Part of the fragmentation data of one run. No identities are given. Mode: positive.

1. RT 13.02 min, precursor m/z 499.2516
mass = 497.2735; 497.2397; 423.1965; 411.2340; 325.1521; 324.6934; 241.1065; 123.0401; 97.0645; 90.9773
I(rel) = 66; 100; 31; 26; 25; 25; 29; 58; 26; 25

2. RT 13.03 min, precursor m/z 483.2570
mass = 483.2599; 481.3580; 481.2716; 351.1748; 295.1583; 237.0703; 223.1007; 207.0960; 137.0545; 123.0428
I(rel) = 100; 24; 26; 30; 26; 22; 24; 25; 43; 47

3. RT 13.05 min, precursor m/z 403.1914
mass = 403.1944; 401.2119; 401.1924; 401.1590; 336.1391; 335.1287; 334.1111; 211.0931; 181.0952; 135.1145
I(rel) = 100; 24; 20; 21; 27; 39; 21; 16; 22; 17

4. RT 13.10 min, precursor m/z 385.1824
mass = 385.1830; 383.2057; 383.1675; 298.0468; 255.1293; 253.1065; 197.0804; 137.0578; 123.0404; 93.0294
I(rel) = 100; 35; 18; 20; 19; 22; 34; 26; 18; 20

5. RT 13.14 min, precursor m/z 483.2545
mass = 483.2570; 481.2668; 481.2395; 480.2796; 334.1279; 333.2119; 181.0833; 177.0904; 135.0793; 123.0410
I(rel) = 61; 85; 100; 23; 16; 16; 38; 17; 19; 20

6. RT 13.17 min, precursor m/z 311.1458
mass = 311.1484; 309.1675; 309.1306; 257.0760; 243.0607; 185.0586; 181.0825; 123.0796; 123.0413; 97.0617
I(rel) = 100; 38; 56; 31; 31; 28; 34; 31; 18; 18

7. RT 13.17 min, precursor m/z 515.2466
mass = 515.2459; 513.2518; 513.1702; 512.9940; 512.5038; 455.1830; 281.1380; 271.1144; 259.0961; 195.0998
I(rel) = 82; 100; 34; 28; 30; 26; 33; 28; 87; 31

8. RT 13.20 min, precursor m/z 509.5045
mass = 509.5073; 507.2626; 310.3080; 299.3097; 283.2840; 282.2791; 281.0808; 254.2469; 251.0671; 226.2184
I(rel) = 64; 14; 16; 17; 21; 63; 40; 100; 15; 30

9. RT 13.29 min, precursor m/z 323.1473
mass = 323.1458; 321.1325; 297.1116; 285.1094; 281.0801; 241.0493; 239.0665; 213.0559; 185.0578; 183.0748
I(rel) = 100; 20; 18; 18; 41; 33; 25; 19; 23; 20

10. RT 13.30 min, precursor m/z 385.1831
mass = 385.1874; 383.2059; 383.1670; 311.1440; 255.1201; 237.1087; 211.0741; 197.0763; 137.0565; 123.0433
I(rel) = 100; 35; 47; 17; 33; 21; 15; 16; 20; 23

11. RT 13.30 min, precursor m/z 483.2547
mass = 483.2569; 481.2834; 481.2347; 480.2692; 352.1935; 311.1874; 255.1235; 237.1091; 197.0791; 181.0850
I(rel) = 74; 44; 100; 19; 20; 19; 25; 22; 28; 35

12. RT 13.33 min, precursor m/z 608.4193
mass = 608.4205; 606.3348; 605.4112; 406.9614; 350.1422; 349.1454; 302.0709; 197.0831; 193.0853; 153.0547
I(rel) = 100; 5; 5; 4; 7; 18; 4; 4; 4; 5

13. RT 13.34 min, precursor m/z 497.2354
mass = 497.2299; 495.2536; 495.2135; 489.8001; 318.7915; 237.1108; 222.1183; 195.1009; 151.1467; 123.0413
I(rel) = 48; 100; 49; 71; 45; 85; 37; 44; 37; 89

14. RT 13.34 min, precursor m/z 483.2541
mass = 481.2667; 481.2362; 480.2661; 249.1136; 237.1078; 235.1049; 225.0692; 150.0640; 137.0568; 123.0414
I(rel) = 100; 92; 32; 27; 38; 30; 28; 24; 49; 52

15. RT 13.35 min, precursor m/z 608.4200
mass = 608.4211; 605.5007; 605.3074; 477.2501; 350.1415; 349.1411; 349.1024; 237.1108; 210.0847; 123.0432
I(rel) = 100; 2; 3; 2; 2; 14; 2; 2; 2; 2

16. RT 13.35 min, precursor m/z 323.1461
mass = 323.1463; 321.1567; 297.1116; 294.0735; 282.0771; 281.0809; 253.0853; 239.0721; 237.1063; 193.0839
I(rel) = 100; 18; 17; 13; 15; 42; 16; 19; 11; 14

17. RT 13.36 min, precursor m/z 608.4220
mass = 608.4202; 605.5129; 590.5632; 371.1004; 350.1422; 349.1400; 327.1535; 323.1562; 137.0554; 123.0408
I(rel) = 100; 4; 4; 4; 6; 18; 4; 4; 4; 12

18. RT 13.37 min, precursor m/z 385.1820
mass = 385.1830; 383.1832; 383.1305; 255.1240; 253.1077; 251.1219; 197.0770; 181.0833; 121.0640; 95.0831
I(rel) = 100; 35; 33; 29; 27; 22; 31; 18; 20; 18

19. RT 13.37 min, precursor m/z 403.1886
mass = 403.1875; 401.1868; 361.2325; 349.1630; 335.1209; 334.1105; 207.1012; 165.0506; 123.0418; 112.9878
I(rel) = 88; 30; 25; 19; 100; 36; 19; 23; 43; 22

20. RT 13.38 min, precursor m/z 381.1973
mass = 379.2318; 379.1732; 314.1449; 313.1430; 271.0965; 257.0717; 229.0506; 209.0813; 193.0871; 123.0415
I(rel) = 17; 46; 31; 100; 27; 15; 18; 12; 13; 18

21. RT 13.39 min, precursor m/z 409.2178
mass = 409.2217; 407.2481; 407.2010; 349.1999; 335.1432; 327.1577; 237.1112; 216.0894; 207.0982; 181.0817
I(rel) = 100; 50; 56; 25; 28; 16; 18; 15; 27; 19

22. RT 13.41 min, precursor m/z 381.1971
mass = 379.2429; 379.1650; 314.1476; 313.1442; 271.0998; 257.0811; 253.1388; 237.1117; 213.0558; 193.0873
I(rel) = 16; 40; 31; 100; 17; 34; 15; 16; 18; 22

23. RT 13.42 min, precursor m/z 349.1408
mass = 349.1429; 347.2172; 347.1793; 291.1576; 245.0762; 243.0648; 207.0984; 207.0654; 181.0869; 123.0416
I(rel) = 100; 3; 4; 2; 3; 3; 2; 2; 4; 2

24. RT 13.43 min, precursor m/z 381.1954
mass = 381.1906; 379.2057; 379.1715; 314.1475; 313.1441; 271.0951; 257.0768; 253.1040; 215.0347; 193.0847
I(rel) = 65; 14; 24; 34; 100; 17; 14; 16; 18; 24

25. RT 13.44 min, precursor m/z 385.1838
mass = 383.2651; 383.2010; 383.1698; 370.1585; 255.1157; 237.1098; 178.0859; 137.0567; 125.0213; 123.0409
I(rel) = 33; 76; 100; 26; 45; 37; 25; 51; 34; 60

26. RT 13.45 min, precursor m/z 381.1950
mass = 381.1949; 379.2111; 379.1797; 313.1427; 257.0775; 255.0998; 249.1087; 209.0789; 137.0578; 123.0414
I(rel) = 64; 21; 20; 100; 59; 17; 18; 22; 37; 29

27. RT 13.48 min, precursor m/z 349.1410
mass = 349.1435; 347.2165; 293.1362; 292.9944; 291.1623; 285.2201; 235.0953; 221.1277; 190.9877; 80.9470
I(rel) = 100; 3; 6; 4; 3; 4; 5; 3; 3; 6

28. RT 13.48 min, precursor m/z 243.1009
mass = 243.1048; 227.1592; 213.0531; 201.0571; 200.0463; 189.0539; 188.0725; 187.0405; 159.0438; 131.0507
I(rel) = 79; 11; 12; 23; 21; 100; 14; 21; 11; 37

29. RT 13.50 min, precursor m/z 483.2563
mass = 483.2566; 481.2454; 396.4872; 311.1200; 237.1080; 235.1295; 223.0642; 193.0918; 137.0574; 123.0410
I(rel) = 100; 40; 19; 18; 35; 22; 20; 18; 27; 36

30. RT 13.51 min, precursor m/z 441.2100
mass = 441.2162; 439.2373; 439.1868; 267.1211; 251.1298; 237.1118; 193.0837; 181.0830; 137.0564; 123.0408
I(rel) = 100; 74; 68; 29; 26; 43; 24; 47; 34; 54

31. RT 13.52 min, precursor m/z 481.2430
mass = 481.2418; 479.2663; 479.2222; 251.0702; 237.1106; 197.0769; 181.0502; 163.0745; 137.0591; 123.0418
I(rel) = 100; 51; 74; 44; 53; 37; 34; 30; 37; 69

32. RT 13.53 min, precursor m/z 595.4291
mass = 595.4320; 593.2827; 533.2607; 369.1943; 310.3088; 259.0981; 229.0884; 137.0595; 123.0426; 81.0316
I(rel) = 100; 44; 13; 12; 16; 15; 13; 15; 12; 26

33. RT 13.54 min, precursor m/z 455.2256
mass = 455.2294; 453.2488; 453.2108; 379.1750; 229.0869; 223.0965; 209.0808; 181.0822; 137.0574; 123.0401
I(rel) = 100; 62; 97; 24; 37; 29; 37; 32; 37; 22

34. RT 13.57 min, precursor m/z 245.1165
mass = 245.1133; 190.0528; 189.0550; 163.9059; 133.9519; 131.0501; 125.0845; 121.1037; 111.9356; 106.0860
I(rel) = 70; 42; 100; 32; 17; 63; 19; 17; 19; 21

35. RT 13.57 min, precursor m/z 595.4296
mass = 595.4296; 593.3305; 593.2692; 593.2302; 477.2288; 340.3799; 327.3301; 282.1214; 259.0911; 234.1171
I(rel) = 100; 17; 25; 14; 12; 11; 11; 11; 21; 11

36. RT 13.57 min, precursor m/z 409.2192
mass = 407.2773; 407.2421; 407.2014; 350.1991; 343.2402; 265.1385; 235.1392; 221.1160; 132.9855; 95.0829
I(rel) = 26; 53; 100; 25; 26; 27; 24; 34; 31; 39

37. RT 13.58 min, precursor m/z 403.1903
mass = 403.1935; 401.3028; 401.1741; 365.2203; 335.1243; 334.1208; 287.1526; 179.0669; 137.0587; 123.0397
I(rel) = 100; 21; 40; 17; 65; 24; 18; 27; 25; 22

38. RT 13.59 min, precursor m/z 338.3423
mass = 338.3429; 336.1872; 325.0965; 310.1087; 310.0681; 303.3139; 249.1399; 163.0601; 139.1200; 83.0849
I(rel) = 100; 19; 13; 17; 19; 17; 16; 15; 15; 16

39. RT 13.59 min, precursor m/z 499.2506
mass = 497.2588; 311.1483; 255.1200; 251.0845; 235.1344; 197.0742; 181.0833; 179.0681; 123.0410; 99.0432
I(rel) = 100; 45; 60; 45; 49; 57; 47; 59; 67; 43

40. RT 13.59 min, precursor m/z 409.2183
mass = 409.2203; 407.2466; 407.2011; 407.1649; 351.1790; 333.1771; 237.1068; 235.0892; 195.0686; 193.0719
I(rel) = 100; 27; 73; 27; 20; 19; 20; 14; 14; 15

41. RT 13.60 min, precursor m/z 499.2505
mass = 499.2573; 497.2476; 496.2485; 411.2165; 367.1735; 255.1189; 237.1082; 203.0527; 183.0684; 123.0410
I(rel) = 93; 100; 29; 30; 26; 48; 40; 28; 27; 70

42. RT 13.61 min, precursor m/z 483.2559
mass = 483.2543; 481.2473; 481.1800; 297.1149; 251.1211; 239.0932; 237.1084; 209.0799; 181.0817; 166.0908
I(rel) = 100; 94; 35; 27; 29; 38; 83; 32; 26; 25

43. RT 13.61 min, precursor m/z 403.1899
mass = 403.1894; 401.2980; 401.2207; 401.1737; 361.2312; 335.1257; 334.1204; 197.0757; 195.0992; 123.0410
I(rel) = 100; 28; 33; 28; 45; 41; 25; 20; 18; 20

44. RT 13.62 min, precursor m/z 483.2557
mass = 483.2558; 481.2393; 453.3325; 309.1583; 295.1544; 209.0767; 197.0741; 193.0816; 177.0885; 123.0392
I(rel) = 100; 59; 31; 20; 35; 23; 30; 20; 38; 20

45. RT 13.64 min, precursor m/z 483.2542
mass = 481.2758; 481.2400; 440.2945; 436.3978; 259.0957; 237.1131; 235.1301; 209.0772; 195.1002; 193.0831
I(rel) = 68; 100; 34; 25; 26; 49; 25; 36; 29; 36

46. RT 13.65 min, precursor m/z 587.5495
mass = 587.5499; 585.4751; 585.2952; 585.0709; 447.2151; 439.2991; 327.1622; 327.1324; 209.0777; 85.1038
I(rel) = 100; 21; 28; 20; 18; 15; 28; 18; 24; 15

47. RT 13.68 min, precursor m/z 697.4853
mass = 697.4894; 695.3606; 576.4979; 575.5121; 573.4907; 571.4775; 267.1216; 247.2459; 218.0998; 195.1016
I(rel) = 100; 20; 17; 66; 19; 27; 21; 16; 17; 17

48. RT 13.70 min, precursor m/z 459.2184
mass = 459.2180; 457.2435; 457.2040; 383.1433; 267.1209; 253.1409; 245.0353; 165.0864; 123.0407; 95.0508
I(rel) = 59; 45; 100; 25; 52; 33; 21; 20; 55; 20

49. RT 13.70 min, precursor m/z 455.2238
mass = 455.2221; 453.3279; 453.2046; 393.2267; 363.7886; 267.1184; 211.0991; 209.0707; 193.0853; 123.0402
I(rel) = 100; 19; 40; 22; 22; 36; 18; 22; 33; 65

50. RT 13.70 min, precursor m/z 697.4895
mass = 697.4877; 695.4322; 695.3362; 576.5000; 575.5014; 571.4722; 282.8313; 195.0960; 137.0594; 125.0227
I(rel) = 100; 26; 14; 15; 32; 20; 12; 26; 16; 12

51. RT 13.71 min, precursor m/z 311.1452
mass = 311.1421; 309.1310; 293.1404; 268.1588; 243.0614; 214.0542; 213.0588; 181.0805; 139.0726; 137.0567
I(rel) = 100; 48; 12; 11; 23; 12; 14; 16; 13; 12

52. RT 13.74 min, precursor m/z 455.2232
mass = 455.2292; 453.2029; 318.7921; 267.1215; 237.1078; 187.0383; 181.0842; 163.0746; 151.0747; 123.0403
I(rel) = 100; 71; 34; 27; 30; 27; 26; 35; 26; 59

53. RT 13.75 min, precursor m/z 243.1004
mass = 228.8778; 200.0445; 189.0576; 188.0420; 175.0387; 174.0279; 172.0474; 169.0925; 159.0434; 90.9782
I(rel) = 12; 40; 100; 19; 19; 12; 15; 15; 25; 15

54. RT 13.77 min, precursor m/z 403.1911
mass = 401.2739; 401.2272; 401.1850; 335.1225; 286.0155; 259.1758; 237.1068; 213.1067; 123.0397; 97.0616
I(rel) = 33; 47; 44; 100; 24; 26; 42; 29; 28; 25

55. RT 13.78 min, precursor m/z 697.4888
mass = 697.4814; 695.7911; 695.5844; 695.4140; 575.5153; 571.4556; 571.4324; 341.1566; 295.1114; 235.1271
I(rel) = 100; 17; 16; 21; 27; 14; 15; 13; 14; 13

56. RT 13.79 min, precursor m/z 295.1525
mass = 295.1515; 293.1642; 293.1378; 237.1051; 226.9513; 219.1042; 195.0998; 179.0656; 151.0391; 90.9787
I(rel) = 100; 24; 21; 33; 18; 13; 36; 29; 16; 14

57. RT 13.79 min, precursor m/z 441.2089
mass = 441.2098; 439.2432; 439.1806; 237.1134; 225.0728; 211.0912; 209.0800; 181.0820; 164.0814; 123.0411
I(rel) = 100; 73; 59; 31; 30; 30; 28; 54; 48; 89

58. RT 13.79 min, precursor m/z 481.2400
mass = 481.2442; 479.2324; 478.2516; 405.1947; 251.1177; 237.1127; 209.1103; 195.0957; 180.9616; 123.0407
I(rel) = 100; 21; 21; 18; 21; 16; 17; 22; 16; 32

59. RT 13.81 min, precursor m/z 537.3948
mass = 537.3975; 535.2894; 489.8092; 408.7849; 318.7868; 299.0918; 282.2789; 281.0807; 249.1066; 215.7947
I(rel) = 100; 5; 25; 5; 5; 5; 10; 19; 6; 5

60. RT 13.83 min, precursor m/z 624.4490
mass = 624.4479; 622.3105; 622.0162; 621.3207; 537.3904; 327.1423; 267.1303; 235.1254; 221.1080; 123.0412
I(rel) = 100; 21; 30; 23; 8; 8; 10; 8; 8; 18

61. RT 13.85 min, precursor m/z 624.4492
mass = 624.4480; 622.3351; 622.3085; 622.0294; 621.3741; 621.3106; 537.4052; 295.1472; 161.1331; 85.1037
I(rel) = 100; 16; 13; 15; 10; 27; 14; 9; 8; 11

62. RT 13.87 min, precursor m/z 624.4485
mass = 624.4560; 622.2892; 622.0364; 621.3846; 621.3077; 621.2714; 537.3917; 323.1490; 311.2890; 295.1497
I(rel) = 100; 9; 12; 8; 31; 9; 13; 8; 9; 9

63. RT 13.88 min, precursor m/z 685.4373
mass = 685.4409; 683.5441; 683.3867; 537.3940; 381.1830; 367.1704; 295.1563; 237.1044; 179.1038; 123.0430
I(rel) = 100; 11; 24; 18; 12; 14; 15; 16; 10; 14

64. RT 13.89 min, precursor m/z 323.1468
mass = 323.1494; 321.1963; 321.1681; 321.1314; 299.0853; 282.0816; 281.0794; 239.0729; 205.0919; 195.0631
I(rel) = 100; 10; 16; 6; 7; 12; 69; 8; 5; 5

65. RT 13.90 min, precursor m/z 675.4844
mass = 675.4857; 673.3730; 672.5630; 672.3487; 549.4837; 349.1407; 337.1660; 251.1326; 191.0686; 123.0416
I(rel) = 100; 27; 20; 24; 29; 27; 23; 25; 18; 18

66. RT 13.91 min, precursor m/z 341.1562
mass = 341.1544; 339.3389; 339.1742; 339.1113; 322.2729; 216.0976; 210.0878; 209.0797; 137.0565; 109.0987
I(rel) = 100; 45; 67; 34; 17; 17; 17; 29; 25; 20

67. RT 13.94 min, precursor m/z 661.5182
mass = 661.5149; 659.5416; 658.3236; 480.0774; 415.1797; 403.1892; 381.1999; 317.1527; 261.2201; 209.0819
I(rel) = 100; 15; 13; 8; 9; 11; 8; 10; 9; 10

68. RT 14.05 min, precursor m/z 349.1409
mass = 349.1427; 347.1389; 293.3365; 293.1260; 291.1653; 251.2795; 205.8039; 200.9955; 148.9311; 105.0344
I(rel) = 100; 10; 3; 3; 7; 3; 3; 3; 3; 3

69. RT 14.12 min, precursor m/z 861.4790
mass = 861.4789; 640.5113; 639.4885; 606.2405; 605.2324; 583.2547; 367.1766; 329.0333; 289.0016; 286.9843
I(rel) = 100; 5; 4; 8; 13; 15; 5; 5; 9; 5

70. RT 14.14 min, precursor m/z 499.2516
mass = 499.2447; 497.2753; 497.2371; 321.9878; 255.1118; 251.1249; 181.0847; 178.0910; 137.0546; 123.0401
I(rel) = 100; 72; 86; 28; 47; 42; 30; 31; 43; 35

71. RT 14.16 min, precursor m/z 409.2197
mass = 409.2171; 407.2939; 407.2008; 361.1506; 349.2005; 251.1322; 235.1299; 205.1194; 181.0869; 151.0746
I(rel) = 100; 16; 81; 13; 26; 13; 12; 12; 21; 12

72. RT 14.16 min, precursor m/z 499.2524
mass = 499.2508; 497.2758; 497.2427; 353.2021; 237.1133; 223.0955; 197.0802; 177.0866; 137.0557; 123.0406
I(rel) = 100; 56; 71; 30; 23; 28; 40; 34; 31; 46

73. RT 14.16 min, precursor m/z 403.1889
mass = 403.1913; 401.2974; 401.1738; 361.2392; 335.1244; 334.1343; 211.0965; 211.0736; 137.0562; 123.0393
I(rel) = 100; 52; 44; 19; 34; 25; 37; 16; 16; 44

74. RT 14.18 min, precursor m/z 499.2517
mass = 499.2525; 497.2798; 369.1853; 295.1435; 253.1101; 251.1225; 237.1091; 195.0975; 181.0836; 123.0421
I(rel) = 100; 85; 28; 28; 30; 24; 42; 26; 31; 74

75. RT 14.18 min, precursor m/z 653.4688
mass = 653.4768; 651.3207; 477.3210; 429.2580; 397.1881; 327.1654; 297.1028; 295.1569; 291.1234; 213.0591
I(rel) = 100; 11; 12; 11; 11; 14; 12; 12; 14; 10

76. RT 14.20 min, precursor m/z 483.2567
mass = 483.2599; 481.2483; 389.2423; 309.1311; 295.1527; 291.1556; 251.1267; 237.1109; 197.0791; 193.1210
I(rel) = 100; 79; 19; 17; 33; 19; 19; 26; 36; 20

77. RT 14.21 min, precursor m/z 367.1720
mass = 367.1761; 365.1945; 365.1418; 365.0911; 237.1084; 195.0985; 163.0761; 139.0385; 137.0546; 123.0420
I(rel) = 100; 51; 33; 19; 25; 22; 20; 17; 32; 62

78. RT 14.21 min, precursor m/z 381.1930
mass = 381.1934; 379.2434; 379.1790; 313.1441; 251.0865; 223.0977; 197.0803; 165.0526; 137.0571; 115.0536
I(rel) = 100; 16; 47; 79; 16; 22; 22; 19; 15; 18

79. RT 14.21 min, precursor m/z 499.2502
mass = 499.2487; 497.2679; 497.2316; 496.2709; 237.1142; 197.0759; 181.0838; 177.0865; 137.0564; 123.0414
I(rel) = 79; 63; 100; 30; 38; 33; 25; 28; 34; 37

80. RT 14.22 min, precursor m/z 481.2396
mass = 479.3035; 479.2451; 398.0204; 251.0694; 251.0413; 237.0982; 235.1330; 165.0088; 163.0980; 123.0401
I(rel) = 39; 83; 29; 61; 36; 24; 30; 26; 25; 100

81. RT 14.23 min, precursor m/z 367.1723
mass = 365.1778; 365.1139; 237.1100; 209.0809; 197.0773; 193.0842; 181.0874; 137.0569; 123.0397; 121.0619
I(rel) = 58; 40; 100; 46; 52; 45; 36; 35; 99; 36

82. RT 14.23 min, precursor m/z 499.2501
mass = 499.2501; 497.2749; 497.2333; 309.1740; 277.1439; 226.9510; 181.0846; 177.0851; 137.0576; 123.0403
I(rel) = 74; 71; 100; 23; 43; 29; 31; 22; 30; 77

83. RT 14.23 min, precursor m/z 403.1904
mass = 403.1918; 401.2908; 401.2289; 401.1830; 347.2655; 336.1280; 335.1270; 334.1126; 329.1563; 271.1150
I(rel) = 100; 20; 20; 30; 20; 27; 24; 44; 20; 23

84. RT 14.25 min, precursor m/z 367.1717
mass = 367.1670; 365.1940; 365.1494; 293.1367; 239.0862; 237.1064; 179.0672; 137.0551; 125.0209; 123.0405
I(rel) = 100; 65; 36; 21; 21; 36; 26; 24; 41; 38

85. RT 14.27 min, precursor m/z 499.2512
mass = 499.2529; 497.2727; 496.2642; 452.1070; 307.8025; 269.9612; 237.1084; 195.0974; 138.0572; 123.0410
I(rel) = 78; 100; 47; 20; 21; 20; 34; 22; 23; 70

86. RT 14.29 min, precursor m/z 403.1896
mass = 403.1940; 401.2886; 401.1904; 387.1270; 335.1248; 334.1182; 271.1174; 228.0582; 213.0480; 137.0577
I(rel) = 100; 38; 24; 17; 40; 18; 19; 21; 18; 16

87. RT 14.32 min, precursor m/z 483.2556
mass = 483.2580; 481.2486; 481.1524; 479.2534; 341.1579; 253.1044; 233.1233; 179.0663; 163.0711; 123.0398
I(rel) = 100; 81; 23; 21; 33; 24; 22; 26; 27; 48

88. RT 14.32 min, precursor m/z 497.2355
mass = 495.2534; 495.1990; 489.8040; 423.1975; 363.7865; 335.1700; 195.1022; 193.0905; 137.0569; 123.0420
I(rel) = 100; 42; 55; 36; 32; 37; 59; 38; 48; 34

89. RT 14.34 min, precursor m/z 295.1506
mass = 295.1519; 293.1721; 293.1388; 237.1109; 207.0945; 195.0954; 181.0822; 158.9619; 123.0398; 90.9761
I(rel) = 100; 18; 25; 25; 12; 23; 12; 34; 30; 32

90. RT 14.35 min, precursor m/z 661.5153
mass = 661.5142; 659.3367; 658.1177; 443.2048; 355.1444; 329.1604; 285.1395; 237.1063; 195.0964; 149.0515
I(rel) = 100; 28; 26; 19; 18; 20; 23; 21; 23; 19

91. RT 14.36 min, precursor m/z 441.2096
mass = 441.2095; 439.1953; 438.1902; 251.1245; 239.0920; 237.1139; 235.1241; 183.0585; 125.0206; 97.0664
I(rel) = 100; 33; 26; 20; 31; 30; 19; 20; 28; 26

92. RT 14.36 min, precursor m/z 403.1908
mass = 403.1897; 401.3020; 401.2331; 401.1895; 335.1258; 334.1140; 255.1197; 211.0979; 197.0754; 123.0413
I(rel) = 100; 24; 19; 20; 53; 35; 27; 27; 29; 33

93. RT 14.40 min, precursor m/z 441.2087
mass = 441.2067; 439.2268; 439.1917; 311.1506; 295.1503; 239.0885; 195.1005; 179.0709; 137.0572; 123.0411
I(rel) = 100; 29; 59; 17; 20; 16; 14; 17; 27; 29

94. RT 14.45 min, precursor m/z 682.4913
mass = 682.4910; 679.5251; 679.4056; 663.4722; 637.0189; 616.5006; 552.3235; 551.3317; 309.1953; 117.0899
I(rel) = 100; 17; 21; 18; 18; 21; 17; 18; 18; 19

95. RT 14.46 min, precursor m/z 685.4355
mass = 685.4349; 683.6247; 683.5136; 683.3331; 682.9883; 682.9253; 682.4926; 615.4930; 137.0553; 123.0399
I(rel) = 100; 7; 9; 5; 29; 5; 32; 11; 5; 6

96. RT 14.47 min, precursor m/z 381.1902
mass = 381.1859; 379.2084; 379.1809; 314.1409; 313.1453; 257.0812; 255.1216; 235.1349; 191.0706; 137.0552
I(rel) = 66; 22; 22; 15; 100; 15; 14; 14; 16; 19

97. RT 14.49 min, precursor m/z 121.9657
mass = 121.9672; 107.0700; 103.9513; 82.9381; 80.9479
I(rel) = 100; 27; 20; 16; 26

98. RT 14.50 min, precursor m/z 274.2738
mass = 274.2768; 257.2689; 256.2643; 256.1329; 226.0833; 217.0817; 202.0846; 183.0644; 173.0762; 144.0806
I(rel) = 100; 4; 6; 17; 6; 5; 8; 4; 4; 10

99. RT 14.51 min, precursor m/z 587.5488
mass = 587.5540; 585.5778; 585.5305; 365.1151; 226.9518; 216.9273; 184.8879; 181.0810; 179.0713; 90.9764
I(rel) = 100; 26; 24; 17; 29; 20; 27; 17; 21; 44

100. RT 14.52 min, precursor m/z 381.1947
mass = 379.2202; 379.1700; 313.1414; 271.0921; 257.0824; 243.9389; 223.0946; 193.0806; 132.9868; 122.0927
I(rel) = 39; 37; 100; 19; 20; 20; 16; 17; 15; 23

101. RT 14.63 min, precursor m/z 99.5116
mass = 98.0064; 97.0088; 96.0080; 88.9993; 88.0031; 87.0051; 83.9969; 79.9959; 78.9973; 77.9961
I(rel) = 31; 100; 11; 12; 71; 8; 5; 7; 23; 7

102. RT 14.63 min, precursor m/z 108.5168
mass = 99.0118; 98.0151; 97.9976; 97.0073; 96.0046; 88.0049; 87.0053; 82.9982; 78.9984; 77.9967
I(rel) = 39; 65; 31; 41; 31; 27; 100; 24; 28; 39

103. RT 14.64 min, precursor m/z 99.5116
mass = 98.0059; 97.0084; 96.0060; 90.0004; 89.0014; 88.0036; 87.0038; 83.9954; 79.9962; 78.9987
I(rel) = 40; 100; 2; 2; 23; 70; 7; 6; 5; 23

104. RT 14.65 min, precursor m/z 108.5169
mass = 106.0156; 105.0123; 98.0143; 97.0090; 96.0082; 88.0036; 87.0035; 85.0835; 82.9953; 77.9984
I(rel) = 7; 5; 28; 13; 51; 9; 100; 5; 9; 29

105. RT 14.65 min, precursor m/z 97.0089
mass = 97.0098; 89.0010; 88.0031; 87.0041; 86.0237; 85.0049; 84.9469; 83.9955; 82.9949; 77.9562
I(rel) = 100; 3; 20; 42; 8; 6; 7; 9; 8; 11

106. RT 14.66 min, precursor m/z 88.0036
mass = 88.0022; 86.0051; 85.0052; 80.9299; 77.9994; 76.9991
I(rel) = 31; 86; 100; 28; 50; 67

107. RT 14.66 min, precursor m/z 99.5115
mass = 98.0061; 97.0089; 96.0090; 93.0012; 89.0005; 88.0037; 87.0029; 83.9962; 78.9984; 77.9971
I(rel) = 43; 100; 14; 9; 21; 68; 17; 4; 17; 4

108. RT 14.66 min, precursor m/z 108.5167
mass = 99.0133; 98.0129; 97.0087; 96.0086; 95.0101; 88.0042; 87.0031; 86.0051; 82.9951; 77.9982
I(rel) = 3; 8; 8; 56; 3; 6; 100; 12; 8; 24

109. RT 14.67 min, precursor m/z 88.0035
mass = 88.0047; 86.0054; 85.0060; 82.9960; 79.9213; 77.9979; 75.0756
I(rel) = 27; 86; 26; 23; 20; 100; 31

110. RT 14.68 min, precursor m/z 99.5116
mass = 98.0075; 97.0085; 96.0111; 90.9510; 89.0005; 88.0223; 88.0030; 87.0032; 79.9998; 78.9973
I(rel) = 15; 100; 26; 9; 13; 8; 45; 36; 8; 21

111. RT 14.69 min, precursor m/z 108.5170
mass = 105.0139; 99.9466; 99.0129; 98.0126; 96.0085; 95.0088; 87.0034; 86.0052; 82.9955; 77.9983
I(rel) = 9; 6; 5; 3; 42; 3; 100; 10; 4; 45

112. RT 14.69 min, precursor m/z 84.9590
mass = 84.9588; 84.8216
I(rel) = 100; 12

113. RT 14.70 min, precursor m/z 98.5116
mass = 97.0096; 96.0085; 95.0140; 94.0145; 88.0032; 87.0658; 87.0037; 82.9958; 78.9988; 77.9979
I(rel) = 17; 49; 3; 3; 8; 2; 100; 8; 9; 23

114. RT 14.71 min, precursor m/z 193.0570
mass = 185.0599; 184.0495; 179.0456; 170.0388; 163.0161; 161.0366; 155.0868; 152.0309; 143.0247; 84.9604
I(rel) = 35; 27; 54; 43; 29; 56; 22; 100; 43; 23

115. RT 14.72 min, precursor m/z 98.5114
mass = 97.0096; 96.0085; 95.0129; 88.0228; 88.0041; 87.0032; 82.9951; 78.9993; 77.9985
I(rel) = 17; 73; 3; 3; 6; 100; 14; 5; 27

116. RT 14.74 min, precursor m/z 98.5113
mass = 97.0085; 96.0086; 95.0133; 88.0042; 87.0033; 82.9953; 78.9994; 77.9982
I(rel) = 22; 80; 2; 14; 100; 9; 5; 24

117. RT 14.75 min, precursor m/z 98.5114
mass = 97.0075; 96.0084; 95.0362; 88.0284; 88.0038; 87.0035; 82.9949; 79.0155; 77.9980; 77.0014
I(rel) = 17; 65; 4; 3; 9; 100; 10; 3; 43; 4

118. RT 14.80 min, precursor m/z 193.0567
mass = 193.0551; 179.0470; 170.0420; 161.0351; 153.0676; 152.0286; 143.0245; 134.0200; 123.9632; 84.9593
I(rel) = 26; 22; 100; 50; 13; 50; 27; 27; 13; 18

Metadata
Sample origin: Citrus sinensis
MS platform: maXis 4G
Preparation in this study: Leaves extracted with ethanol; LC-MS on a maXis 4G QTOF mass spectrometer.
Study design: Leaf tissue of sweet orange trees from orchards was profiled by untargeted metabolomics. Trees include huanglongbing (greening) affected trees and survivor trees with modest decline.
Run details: material: leaf; method: maXis 4G LC-MS; extract: ethanol
Study: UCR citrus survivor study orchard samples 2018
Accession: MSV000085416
